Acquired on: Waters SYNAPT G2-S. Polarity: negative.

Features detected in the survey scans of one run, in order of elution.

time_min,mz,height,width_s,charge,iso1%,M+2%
0.51,195.9130,2.4e2,6,-,-,-
0.51,518.8696,2.0e2,4,-,-,-
0.51,240.9270,1.9e2,5,-,-,-
0.51,248.9100,1.7e2,2,-,-,-
0.51,385.9379,1.4e2,1,-,-,-
0.51,427.8546,1.3e2,2,-,-,-
0.51,446.9031,6.3e2,7,-,-,-
0.51,284.9309,5.2e2,5,-,-,-
0.51,255.2335,4.2e2,2,-,-,-
0.51,196.9047,2.2e2,6,-,-,-
0.51,154.9749,1.3e2,3,-,-,-
0.51,230.9570,3.6e2,2,-,-,-
0.51,397.8572,3.5e2,4,-,-,-
0.51,260.9156,3.1e2,6,-,-,-
0.51,548.8544,2.1e2,8,-,-,-
0.51,526.8666,1.9e2,3,-,-,-
0.51,298.9409,1.5e2,3,-,-,-
0.51,576.8548,1.4e2,2,-,-,-
0.51,646.8541,1.3e2,3,-,-,-
0.52,400.8646,2.3e2,13,-,-,-
0.52,566.8106,2.1e2,8,-,-,-
0.52,564.9340,1.6e2,2,-,-,-
0.52,475.8335,1.5e2,5,-,-,-
0.52,528.8215,1.5e2,4,-,-,-
0.53,175.9598,2.5e2,6,-,-,-
0.53,238.8692,2.1e2,8,-,-,-
0.53,286.9692,1.8e2,7,-,-,-
0.53,384.8872,1.5e2,5,-,-,-
0.53,236.8700,1.4e2,2,-,-,-
0.53,390.8909,1.3e2,4,-,-,-
0.53,161.9266,1.3e2,2,-,-,-
0.54,322.9056,2.8e2,2,-,-,-
0.54,330.8981,2.7e2,7,-,-,-
0.54,152.9160,2.0e2,2,-,-,-
0.54,102.9715,2.0e2,6,-,-,-
0.54,562.9015,1.9e2,4,-,-,-
0.54,192.9288,4.5e2,2,-,-,-
0.54,186.9293,3.1e2,13,-,-,-
0.54,440.8870,2.5e2,2,-,-,-
0.54,156.8946,1.8e2,5,-,-,-
